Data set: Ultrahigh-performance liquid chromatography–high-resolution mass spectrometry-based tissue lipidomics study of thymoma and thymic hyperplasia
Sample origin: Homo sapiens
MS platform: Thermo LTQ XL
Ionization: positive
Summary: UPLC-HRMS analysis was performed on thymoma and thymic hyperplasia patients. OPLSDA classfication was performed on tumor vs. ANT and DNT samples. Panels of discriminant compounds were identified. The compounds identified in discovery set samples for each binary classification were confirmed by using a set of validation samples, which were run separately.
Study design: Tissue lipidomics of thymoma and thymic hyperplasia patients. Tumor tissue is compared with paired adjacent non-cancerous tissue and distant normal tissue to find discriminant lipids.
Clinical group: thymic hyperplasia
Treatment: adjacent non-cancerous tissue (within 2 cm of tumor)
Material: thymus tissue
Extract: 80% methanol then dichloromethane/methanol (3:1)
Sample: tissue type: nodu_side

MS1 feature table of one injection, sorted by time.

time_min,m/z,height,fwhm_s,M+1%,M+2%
14.95,134.986,9.0e3,9,-,-
14.95,889.766,7.4e3,11,-,-
14.97,956.788,5.1e4,8,50,-
14.97,902.741,4.0e4,12,55,-
14.97,324.216,3.6e4,28,14,-
14.97,928.757,3.2e4,11,54,-
14.97,599.577,8.7e3,26,-,-
14.97,954.771,8.7e3,9,-,-
14.98,958.804,6.3e4,8,58,19
14.98,915.780,1.3e4,10,31,-
14.98,964.812,8.9e3,12,80,-
14.98,744.668,8.1e3,9,-,-
14.98,1018.860,7.6e3,7,62,-
15.00,844.676,5.4e4,9,47,12
15.00,870.691,2.4e4,8,-,-
15.00,238.094,1.1e4,35,-,-
15.00,990.828,8.9e3,11,58,-
15.00,716.637,8.8e3,7,53,-
15.02,772.273,9.8e4,12,53,30
15.02,803.699,4.1e4,6,51,13
15.02,818.659,1.6e4,8,55,-
15.02,631.618,9.4e3,10,-,-
15.02,860.633,7.8e3,13,47,-
15.03,894.690,1.8e4,8,62,-
15.05,815.673,8.4e4,9,54,16
15.05,534.558,1.1e4,6,-,-
15.05,1019.638,8.1e3,11,-,-
15.06,974.745,2.6e4,7,51,15
15.06,815.408,7.6e3,6,119,-
15.08,827.674,2.6e4,8,135,-
15.08,203.927,2.3e4,9,15,-
15.08,668.672,1.3e4,8,-,-
15.08,204.178,1.1e4,9,-,-
15.08,815.463,1.0e4,6,182,-
15.08,853.652,9.9e3,9,61,-
15.08,204.053,9.9e3,6,-,-
15.08,816.592,8.8e3,10,-,-
15.08,815.437,7.7e3,5,81,-
15.08,816.544,7.6e3,6,94,-
15.10,816.625,2.9e4,6,-,-
15.10,818.726,1.6e4,6,-,-
15.10,816.813,1.5e4,7,-,-
15.10,198.691,9.4e3,10,-,-
15.11,815.740,7.3e4,8,-,-
15.11,656.580,5.6e4,7,32,10
15.11,634.647,4.5e4,7,35,-
15.11,779.795,3.6e4,7,43,13
15.11,240.268,2.4e4,7,-,-
15.11,734.627,2.1e4,8,54,-
15.11,630.616,1.4e4,14,-,-
15.11,775.270,1.3e4,15,41,-
15.11,953.646,9.5e3,11,-,-
15.13,815.632,3.2e4,4,-,-
15.13,667.669,2.8e4,8,-,-
15.13,611.643,2.4e4,6,41,-
15.13,762.658,2.4e4,8,48,-
15.13,523.554,1.8e4,6,31,-
15.13,198.693,1.0e4,7,-,-
15.14,196.806,1.7e4,15,-,-
15.14,831.823,1.5e4,9,68,-
15.14,871.695,1.3e4,15,-,-
15.14,266.284,1.3e4,7,-,-
15.16,558.559,3.5e4,8,29,-
15.16,913.765,2.6e4,17,-,-
15.16,828.643,2.5e4,8,45,-
15.16,663.674,1.8e4,11,41,-
15.16,951.801,1.1e4,14,-,-
15.16,273.493,9.3e3,10,-,-
15.16,643.632,9.0e3,15,-,-
15.16,565.563,8.2e3,8,-,-
15.17,922.767,1.7e4,12,50,-
15.17,1064.078,1.5e4,7,84,31
15.17,885.733,8.7e3,9,-,-
15.17,852.643,8.1e3,6,-,-
15.19,650.643,6.8e4,8,38,8
15.19,251.143,1.1e4,94,-,-
15.19,768.668,8.5e3,12,-,-
15.21,596.595,2.8e4,25,-,-
15.21,910.745,2.4e4,11,56,-
15.21,196.808,1.5e4,15,-,-
15.21,693.697,1.3e4,6,42,-
15.21,935.288,8.3e3,4,52,-
15.22,559.554,5.0e4,6,33,-
15.22,938.777,3.3e4,13,71,-
15.22,794.684,2.1e4,11,49,-
15.22,976.813,1.2e4,12,57,-
15.22,884.730,1.2e4,16,-,-
15.22,761.645,8.5e3,23,-,-
15.22,934.286,7.7e3,6,-,-
15.24,620.632,5.2e4,6,29,8
15.24,950.798,2.1e4,11,-,-
15.24,822.714,1.8e4,9,54,-
15.24,665.689,1.8e4,9,46,33
15.24,578.596,1.4e4,7,39,-
15.24,796.701,9.8e3,11,-,-
15.26,534.542,4.0e4,6,13,-
15.26,843.729,1.1e4,6,39,-
15.26,532.517,7.8e3,8,50,-
15.29,874.651,6.0e4,11,43,14
15.29,560.574,3.4e4,8,30,-
15.29,813.682,2.9e4,19,-,-
15.29,117.138,2.5e4,76,-,-
15.29,624.626,2.3e4,36,-,-
15.29,994.860,1.2e4,13,-,-
15.29,1020.875,8.5e3,14,-,-
15.31,964.793,1.4e4,37,-,-
15.31,878.742,1.3e4,14,-,-
15.31,196.809,1.1e4,23,-,-
15.31,116.106,1.1e4,46,-,-
15.34,906.773,8.0e4,10,53,-
15.34,930.773,7.3e4,11,60,6
15.34,862.747,2.6e4,23,-,-
15.34,856.712,1.6e4,14,64,36
15.34,103.645,1.0e4,7,-,-
15.34,597.598,1.0e4,24,-,-
15.34,223.148,7.8e3,97,-,-
15.34,909.710,7.7e3,11,52,-
15.36,965.796,1.1e4,23,-,-
15.36,879.743,9.4e3,16,-,-
15.36,880.757,8.9e3,18,62,-
15.37,958.804,6.4e4,15,57,-
15.37,960.820,6.0e4,11,49,18
15.37,880.713,2.3e4,7,58,-
15.37,804.682,2.2e4,7,44,-
15.37,681.684,1.4e4,6,36,-
15.37,966.829,9.5e3,7,-,-
15.37,565.564,9.1e3,8,29,-
15.37,995.863,8.9e3,13,-,-
15.39,908.788,1.8e4,13,51,-
15.39,614.569,1.8e4,36,-,-
15.39,936.761,1.1e4,27,-,-
15.39,715.584,1.0e4,33,59,-
15.39,990.809,9.0e3,23,63,-
15.39,992.844,8.1e3,13,81,-
15.41,137.045,1.8e4,103,-,-
15.41,647.556,1.4e4,8,37,-
15.41,101.867,1.3e4,7,-,-
15.41,893.717,1.2e4,10,38,-
15.41,1005.795,1.0e4,8,75,-
15.41,104.758,8.8e3,6,-,-
15.42,670.632,7.4e4,8,31,6
15.42,760.642,1.5e4,26,-,-
15.42,860.730,1.3e4,16,-,-
15.42,919.733,7.6e3,11,54,-
15.44,724.525,2.5e4,10,47,-
15.44,101.644,1.7e4,11,-,-
15.44,750.540,1.4e4,8,48,-
15.44,863.749,1.2e4,46,-,-
15.44,816.645,1.0e4,5,-,-
15.44,836.731,8.2e3,33,-,-
15.46,962.777,1.2e4,20,63,-
15.47,940.794,9.1e4,13,-,-
15.47,913.766,3.5e4,14,-,-
15.49,436.341,6.7e4,71,-,-
15.49,861.735,7.9e3,17,-,-
15.49,982.803,7.8e3,17,-,-
15.51,684.611,4.5e4,17,38,8
15.51,679.705,3.6e4,6,37,9
15.52,886.747,9.4e4,12,61,-
15.52,941.797,5.9e4,13,-,-
15.52,712.642,4.4e4,16,32,11
15.52,700.525,2.4e4,8,34,-
15.52,846.691,1.7e4,8,71,26
15.52,874.320,1.5e4,9,70,58
15.52,138.054,1.0e4,59,-,-
15.52,922.723,8.1e3,7,60,-
15.54,912.763,7.0e4,13,-,-
15.54,872.707,2.3e4,9,66,17
15.54,1177.809,1.6e4,10,65,23
15.54,726.540,1.1e4,10,50,-
15.56,736.643,7.8e4,8,39,-
15.56,833.841,6.1e4,7,45,14
15.57,807.824,1.9e4,6,49,-
15.59,966.809,1.7e4,32,-,-
15.59,980.273,1.5e4,6,92,67
15.61,695.700,5.3e4,6,35,7
15.61,788.673,4.6e4,12,43,-
15.61,699.593,3.5e4,10,39,-
15.61,791.692,1.6e4,17,26,-
15.61,632.632,9.8e3,8,66,-
15.61,1031.811,7.5e3,25,-,-
15.62,725.689,3.5e4,7,47,10
15.62,744.650,3.2e4,10,46,13
15.62,294.278,2.1e4,8,-,-
15.62,763.661,1.7e4,16,-,-
15.62,680.631,1.5e4,8,50,-
15.64,586.589,8.8e3,7,55,-
15.66,830.661,7.9e4,5,37,8
15.66,268.299,7.3e4,6,11,-
15.66,534.559,6.8e4,6,37,-
15.66,665.690,5.7e4,7,39,7
15.66,577.601,2.5e4,6,26,-
15.66,864.761,2.5e4,28,55,-
15.66,639.674,2.3e4,5,32,-
15.66,551.585,9.8e3,6,56,-
15.66,168.123,7.8e3,16,-,-
15.66,619.611,7.8e3,7,48,-
15.66,796.700,7.7e3,13,43,-
15.67,145.169,6.6e4,75,5,-
15.69,814.688,3.2e4,8,-,-
15.69,842.720,2.4e4,8,-,-
15.69,593.595,1.3e4,7,40,-
15.69,996.843,7.5e3,8,69,-
15.71,790.689,4.0e4,16,-,-
15.71,895.733,9.4e3,9,59,-
15.72,762.658,3.8e4,15,-,-
15.72,102.092,1.6e4,9,-,-
15.72,962.834,1.4e4,19,77,23
15.72,936.821,9.8e3,13,-,-
15.72,981.795,8.5e3,9,-,-
15.74,104.070,2.1e4,75,-,-
15.76,968.824,1.3e4,35,-,-
15.76,967.812,1.0e4,34,-,-
15.76,101.979,9.1e3,5,-,-
15.76,588.605,7.7e3,6,-,-
15.77,778.689,2.0e4,13,-,-
15.77,101.868,1.9e4,12,27,-
15.77,801.671,1.8e4,6,73,-
15.77,724.641,1.3e4,19,42,-
15.77,1009.792,9.9e3,8,55,22
15.77,992.824,8.9e3,18,-,-
15.79,561.570,9.2e4,5,21,5
15.79,429.404,5.1e4,93,-,-
15.79,864.741,2.1e4,7,62,-
15.79,750.657,1.6e4,15,54,-
15.79,840.704,1.5e4,13,71,-
15.79,868.737,1.3e4,9,60,-
15.79,502.290,1.3e4,9,21,-
15.79,196.808,1.0e4,15,-,-
15.79,606.626,7.9e3,6,-,-
15.81,752.556,4.6e4,7,34,10
15.81,1033.827,1.6e4,10,71,-
15.81,664.657,7.6e3,11,55,-
15.82,832.712,1.1e4,7,45,-
15.82,969.827,9.2e3,20,-,-
15.84,866.720,2.2e4,8,59,-
15.84,195.122,1.2e4,34,-,-
15.86,948.338,2.2e4,7,86,64
15.86,781.751,1.1e4,12,58,-
15.86,114.065,9.5e3,50,-,-
15.88,942.751,2.9e4,5,54,-
15.88,274.274,2.1e4,80,-,-
15.88,130.086,1.8e4,95,-,-
15.88,970.782,1.7e4,6,79,23
15.88,807.767,1.4e4,11,56,-
15.88,1179.826,1.3e4,11,64,22
15.88,970.840,9.7e3,27,-,-
15.88,1010.831,9.2e3,20,-,-
15.88,478.291,8.0e3,10,-,-
15.88,1081.811,7.6e3,14,-,-
15.88,172.133,7.6e3,21,-,-
15.88,852.825,7.6e3,11,60,-
15.89,728.556,4.2e4,8,34,-
15.91,892.794,5.8e4,16,52,26
15.91,712.643,4.9e4,10,37,10
15.91,130.158,1.9e4,60,-,-
15.91,100.111,1.3e4,74,-,-
15.91,593.595,1.2e4,7,41,-
15.91,866.778,1.1e4,22,65,-
15.93,920.824,6.3e4,14,45,-
15.93,776.673,1.2e4,14,51,-
15.94,738.659,9.1e4,8,36,5
15.94,802.689,9.4e3,17,44,-
15.94,874.722,9.3e3,5,46,-
15.96,630.615,1.1e4,25,47,-
15.96,1051.873,1.0e4,6,59,-
15.96,141.113,1.0e4,40,-,-
15.96,861.871,9.4e3,7,56,-
15.96,855.799,8.6e3,12,66,-
15.98,878.757,3.4e4,6,62,-
16.04,946.840,4.4e4,16,53,15
16.04,1061.821,3.3e4,7,62,23
16.04,895.811,8.1e3,19,-,-
16.04,678.673,7.9e3,11,45,-
16.06,1009.826,1.3e4,20,-,-
16.06,757.752,1.2e4,10,46,-
16.06,196.809,1.1e4,9,-,-
16.06,802.809,7.5e3,8,41,-
16.08,588.605,1.6e4,6,33,-
16.08,726.657,1.3e4,16,44,-
16.08,1084.831,8.2e3,10,42,-
16.08,378.999,7.8e3,52,-,-
16.10,1011.806,9.9e3,8,60,-
16.11,873.692,1.0e4,10,64,-
16.13,103.111,9.7e4,8,-,-
16.13,828.826,6.4e4,11,53,-
16.13,880.715,2.0e4,6,73,12
16.13,908.745,1.3e4,7,64,-
16.14,102.533,6.8e4,7,-,-
16.14,752.674,5.0e4,17,44,10
16.14,102.645,4.2e4,7,-,-
16.14,1037.822,3.4e4,9,56,18
16.14,1022.357,2.1e4,6,86,87
16.14,1083.827,1.2e4,14,-,-
16.14,950.813,8.9e3,7,-,-
16.14,895.787,8.6e3,9,-,-
16.16,972.798,8.9e4,7,61,-
16.16,854.841,4.8e4,10,59,-
16.16,899.706,3.1e4,7,66,15
16.16,915.680,1.7e4,9,51,-
16.16,835.799,9.2e3,10,73,-
16.16,856.859,9.2e3,7,-,-
16.16,104.976,9.0e3,4,-,-
16.18,918.752,7.5e4,15,52,-
16.18,894.803,1.3e4,13,-,-
16.18,847.716,7.7e3,5,77,-
16.19,829.705,8.7e4,6,41,12
16.19,892.773,3.5e4,5,57,-
16.19,221.060,3.0e4,43,-,-
16.19,730.572,1.1e4,9,40,-
16.21,802.762,1.2e4,8,72,-
16.21,196.802,1.0e4,9,-,-
16.21,847.820,9.9e3,7,70,-
16.21,968.764,7.6e3,7,73,-
16.23,778.690,8.7e4,13,40,4
16.23,948.855,1.1e4,9,64,-
16.24,806.721,6.3e4,11,-,-
16.24,324.216,6.2e4,60,12,-
16.24,804.705,4.5e4,13,47,-
16.24,857.816,4.4e4,8,49,17
16.24,832.736,3.4e4,10,-,-
16.24,922.841,1.1e4,10,75,-
16.24,902.871,8.8e3,7,57,-
16.26,884.768,2.0e4,6,42,-
16.28,974.814,5.4e4,5,56,24
16.28,856.736,2.7e4,8,68,-
16.28,882.751,2.5e4,7,48,-
16.28,910.783,1.5e4,6,84,-
16.28,892.794,1.3e4,15,-,-
16.28,437.343,1.2e4,73,-,-
16.28,831.725,7.6e3,20,-,-
16.29,116.143,5.6e4,93,-,-
16.29,883.831,2.7e4,10,58,23
16.31,740.675,7.6e4,8,38,7
16.31,797.782,8.1e3,10,55,-
16.33,970.781,1.2e4,7,62,-
16.34,823.675,1.3e4,7,66,-
16.34,196.805,1.1e4,17,-,-
16.34,794.743,1.0e4,12,-,-
16.34,797.660,9.3e3,7,56,-
16.36,849.692,2.6e4,6,53,-
16.36,804.825,1.0e4,8,56,-
16.36,957.833,8.6e3,7,60,-
16.38,759.768,3.0e4,8,49,22
16.38,858.874,1.7e4,10,58,-
16.38,847.737,1.3e4,8,-,-
16.38,865.666,8.5e3,8,70,-
16.38,845.714,7.4e3,8,-,-
16.41,844.765,1.3e4,9,75,-
16.41,953.833,1.1e4,11,43,-
16.41,886.903,9.6e3,11,67,-
16.41,198.687,9.2e3,7,-,-
16.41,1096.373,8.0e3,6,103,75
16.42,102.869,8.4e4,7,-,-
16.42,901.721,5.7e4,8,55,18
16.42,1068.343,3.1e4,8,103,95
16.42,917.695,2.0e4,9,72,32
16.42,1039.837,2.0e4,8,52,29
16.42,196.808,1.9e4,12,-,-
16.42,102.980,1.8e4,5,-,-
16.42,884.888,1.5e4,11,-,-
16.44,224.195,1.2e4,7,43,-
16.44,925.831,1.1e4,7,-,-
16.44,198.685,1.1e4,13,-,-
16.44,217.691,1.0e4,7,-,-
16.44,384.934,7.5e3,8,-,-
16.46,875.707,4.4e4,9,65,18
16.46,105.200,2.3e4,5,-,-
16.46,196.810,1.8e4,7,-,-
16.46,891.680,1.6e4,11,51,26
16.46,198.689,1.4e4,12,-,-
16.46,934.781,1.2e4,5,51,-
16.46,908.766,1.1e4,8,68,-
16.46,896.868,1.1e4,7,63,-
16.46,105.311,9.3e3,4,-,-
16.47,974.813,8.0e4,7,57,24
16.47,102.309,7.3e4,6,-,-
16.47,102.421,4.4e4,6,-,-
16.47,837.815,2.8e4,9,54,21
16.47,912.917,1.5e4,11,47,-
16.47,973.799,1.0e4,7,-,-
16.47,925.718,7.4e3,18,75,-
16.49,273.493,1.3e4,6,-,-
16.50,754.690,4.4e4,14,47,14
16.50,814.810,1.1e4,12,-,-
16.50,885.892,9.8e3,11,-,-
16.52,804.777,1.8e4,6,52,-
16.52,778.762,1.2e4,7,35,-
16.52,282.278,1.0e4,34,-,-
16.52,849.834,9.1e3,5,67,-
16.53,138.054,1.1e4,28,-,-
16.57,912.798,6.6e4,8,54,-
16.57,105.424,2.4e4,8,-,-
16.57,105.535,1.2e4,5,-,-
16.57,859.830,1.1e4,7,73,-
16.58,102.533,9.1e4,7,-,-
16.58,885.847,6.7e4,8,55,16
16.58,102.645,5.5e4,6,-,-
16.58,324.216,4.7e4,12,-,-
16.58,105.648,3.6e4,5,-,-
